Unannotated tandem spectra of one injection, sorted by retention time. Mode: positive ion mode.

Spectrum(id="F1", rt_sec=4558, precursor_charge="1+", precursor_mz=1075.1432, ms2=[(1057.2601, 100), (1027.9418, 100), (997.9273, 76), (1040.3647, 45), (1058.1470, 44), (1022.3021, 40), (1010.3002, 35), (801.8671, 30), (689.6851, 26), (800.8694, 23), (1008.3494, 21), (691.9045, 19), (968.1321, 18), (775.1987, 17), (661.8135, 16), (978.3451, 15), (1026.3538, 15), (984.3416, 14), (992.3116, 13), (1011.4222, 12), (1024.3424, 12), (1004.1427, 10)])

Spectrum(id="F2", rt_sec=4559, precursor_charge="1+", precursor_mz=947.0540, ms2=[(930.0385, 100), (929.0865, 37), (372.4590, 6), (675.8885, 4)])

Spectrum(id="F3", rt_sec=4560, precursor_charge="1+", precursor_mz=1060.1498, ms2=[(1043.1498, 100), (1025.1316, 11), (1026.2494, 9), (1044.1639, 7), (1005.9310, 4)])

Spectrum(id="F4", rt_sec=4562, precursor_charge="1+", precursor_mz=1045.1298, ms2=[(1010.1324, 100), (1028.0815, 70), (1026.9642, 17), (992.2491, 15), (1009.1300, 9), (971.2228, 6), (991.6234, 4)])

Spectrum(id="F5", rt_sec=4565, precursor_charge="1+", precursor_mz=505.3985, ms2=[(95.0845, 100), (264.2652, 95), (172.1042, 92), (163.9936, 91), (200.1411, 91), (466.9043, 90), (90.0803, 85), (502.1356, 82), (108.9450, 72)])

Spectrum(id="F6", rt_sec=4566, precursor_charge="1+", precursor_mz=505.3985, ms2=[(487.5343, 100), (497.1097, 32), (488.4023, 15), (463.4922, 13), (445.1182, 11), (466.7416, 8), (413.3351, 8), (193.1908, 8), (424.3444, 8), (489.4597, 7), (385.3831, 7), (407.6563, 7), (404.2167, 7), (175.1111, 6), (312.8428, 5), (446.2795, 5), (443.3587, 5), (221.1864, 5), (216.2651, 5), (393.3939, 5), (265.0430, 4), (447.7493, 4)])

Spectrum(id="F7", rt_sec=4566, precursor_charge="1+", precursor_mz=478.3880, ms2=[(419.8523, 100), (102.1275, 84), (360.8404, 44), (167.9933, 42), (304.9041, 25), (322.9128, 16), (103.1305, 15), (179.0787, 6), (182.7778, 6), (93.1192, 6), (106.0342, 6), (388.3859, 5), (315.7039, 5)])

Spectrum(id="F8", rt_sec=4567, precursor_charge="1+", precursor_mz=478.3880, ms2=[(460.3183, 100), (461.2830, 55), (421.2655, 17), (443.3707, 16), (446.3672, 15), (407.3459, 8), (167.9988, 6), (371.1901, 6), (420.3834, 6), (391.3071, 5), (419.3382, 5), (417.6846, 5), (205.9368, 5), (467.4855, 5), (155.1598, 4), (169.9961, 4), (243.2744, 4), (351.4176, 4)])

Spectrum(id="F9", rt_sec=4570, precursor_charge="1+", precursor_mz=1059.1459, ms2=[(1042.2406, 100), (1024.1854, 75), (1041.2905, 54), (1006.1401, 24), (452.8881, 4)])

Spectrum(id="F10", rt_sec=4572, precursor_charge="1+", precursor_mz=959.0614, ms2=[(942.0543, 100), (941.2119, 42), (924.0883, 18), (940.3936, 6), (659.7458, 5)])

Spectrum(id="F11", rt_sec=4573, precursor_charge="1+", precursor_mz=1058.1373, ms2=[(1041.2627, 100), (1040.2996, 59), (1023.4583, 49), (1022.8087, 20), (1005.2216, 16), (1002.2920, 8), (806.8177, 7), (804.6628, 7), (845.7145, 6), (1030.2068, 6), (732.3347, 5), (908.9615, 4), (325.2874, 4), (259.3039, 4), (988.3335, 4), (862.0727, 4)])

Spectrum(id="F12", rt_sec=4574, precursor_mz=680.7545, ms2=[(357.3922, 100), (358.3952, 52), (356.3891, 50)])

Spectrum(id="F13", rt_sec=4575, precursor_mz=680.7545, ms2=[(357.4084, 100), (358.3963, 48), (356.4117, 46)])

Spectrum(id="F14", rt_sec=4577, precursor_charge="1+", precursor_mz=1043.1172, ms2=[(1008.1642, 100), (1026.2216, 31), (1025.2856, 15), (990.1308, 13), (969.2747, 9)])

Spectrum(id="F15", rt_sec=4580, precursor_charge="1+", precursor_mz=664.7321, ms2=[(646.8105, 100), (352.4326, 34), (647.7861, 32), (384.4583, 10), (608.4433, 9), (356.4317, 5)])

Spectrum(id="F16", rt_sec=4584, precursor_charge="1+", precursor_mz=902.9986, ms2=[(886.0443, 100), (885.1258, 37), (590.6802, 10), (603.5701, 10), (591.8121, 5)])

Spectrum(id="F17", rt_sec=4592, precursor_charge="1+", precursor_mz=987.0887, ms2=[(970.1152, 100), (969.1443, 61), (659.6824, 8), (952.1799, 7), (631.7166, 6), (687.6349, 6), (650.8333, 5), (370.3420, 5), (439.4503, 4), (594.7118, 4)])

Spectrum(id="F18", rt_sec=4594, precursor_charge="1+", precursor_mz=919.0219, ms2=[(902.1815, 100), (901.1860, 39), (900.0271, 17), (590.8673, 16), (619.7051, 11), (859.0343, 10), (873.1638, 10), (548.7188, 8), (667.4562, 7), (662.7113, 6), (680.6572, 6), (887.9796, 5), (842.9925, 5), (718.8524, 5), (551.7854, 5), (480.5412, 5), (663.8630, 5), (576.5626, 4), (889.0715, 4), (874.1044, 4), (859.9582, 4), (578.6302, 4)])

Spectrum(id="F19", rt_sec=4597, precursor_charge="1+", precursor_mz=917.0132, ms2=[(900.0283, 100), (899.0952, 31)])

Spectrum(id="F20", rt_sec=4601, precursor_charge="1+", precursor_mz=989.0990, ms2=[(972.0052, 100), (970.9341, 23), (689.7391, 8), (969.7343, 7), (718.1477, 7), (953.9832, 7), (955.1196, 6), (952.1505, 5), (661.6564, 4), (624.5040, 4), (912.2811, 4), (830.8965, 4), (926.0117, 4)])

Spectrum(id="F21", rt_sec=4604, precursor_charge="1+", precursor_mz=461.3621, ms2=[(289.2355, 100), (303.0693, 95), (141.1021, 92), (155.1324, 77), (85.0591, 48), (99.0949, 45), (321.2401, 41), (307.1428, 40), (148.9905, 18), (443.4016, 13), (113.1107, 9), (288.3372, 6), (167.1039, 4)])

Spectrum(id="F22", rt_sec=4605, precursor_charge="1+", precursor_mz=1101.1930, ms2=[(1084.3248, 100), (1066.2849, 76), (1083.3704, 52), (1048.3010, 37), (802.0683, 11), (1065.1382, 7), (1045.0911, 7), (1045.9956, 6), (849.6887, 6), (1026.3467, 5), (1025.2345, 5), (1042.1943, 5), (1038.2437, 4)])

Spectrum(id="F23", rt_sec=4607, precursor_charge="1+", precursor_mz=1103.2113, ms2=[(1085.1644, 100), (1068.3198, 9), (1067.2302, 9), (1086.2543, 9), (1048.0875, 6)])

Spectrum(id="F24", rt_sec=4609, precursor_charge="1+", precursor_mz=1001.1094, ms2=[(984.1630, 100), (983.1247, 86), (966.2547, 31), (300.3079, 13), (945.0045, 9), (581.1604, 9), (858.0438, 8), (940.5726, 7), (965.2487, 7), (948.0790, 7), (902.9393, 6), (621.9847, 6), (709.4449, 6), (620.6920, 5), (622.6661, 5), (197.1375, 5), (790.9813, 5), (847.0500, 5), (453.7841, 5), (943.0204, 4), (875.2710, 4), (865.3828, 4)])

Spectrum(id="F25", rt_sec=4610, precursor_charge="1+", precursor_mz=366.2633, ms2=[(309.0999, 100), (340.1520, 37), (349.3157, 26), (348.2204, 23), (331.2694, 8), (324.1598, 8), (271.0896, 5)])

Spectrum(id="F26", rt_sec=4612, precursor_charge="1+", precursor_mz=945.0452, ms2=[(928.1223, 100), (927.2737, 19), (926.4097, 5)])

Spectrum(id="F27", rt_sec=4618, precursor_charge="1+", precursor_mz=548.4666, ms2=[(490.3338, 100), (340.0659, 26), (540.5679, 25), (131.0614, 23), (464.2425, 22), (103.8908, 22)])

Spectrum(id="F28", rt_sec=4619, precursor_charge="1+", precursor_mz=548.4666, ms2=[(531.4317, 100), (530.6431, 70), (490.4957, 67), (532.5797, 22), (348.3416, 20), (491.4814, 19), (313.3892, 14), (179.1473, 12), (422.4202, 11), (450.6929, 11), (395.6519, 11), (513.4189, 11), (362.3263, 11), (339.3849, 11), (521.5917, 11), (488.4277, 10), (497.8545, 10), (489.2761, 10), (211.2354, 9), (264.2786, 9), (493.4431, 9), (219.2573, 9)])

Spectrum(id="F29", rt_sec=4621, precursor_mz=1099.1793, ms2=[(1082.3123, 100), (1064.3523, 48), (1081.2949, 42), (1063.3855, 5), (1043.2748, 5)])

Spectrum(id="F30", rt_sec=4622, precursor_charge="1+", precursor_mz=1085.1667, ms2=[(1050.2019, 100), (1068.2759, 29), (1032.3247, 14), (1067.2831, 13), (1011.3290, 5)])

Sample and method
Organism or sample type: Homo sapiens
Instrument: LTQ Orbitrap Velos
Run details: extract: MPLEx chloroform phase (lipids); treatment: mock infection; time: 48 h; method: lipidomics, positive mode, HSS T3 column, LTQ Orbitrap Velos; material: primary human microvascular endothelial cells
Study: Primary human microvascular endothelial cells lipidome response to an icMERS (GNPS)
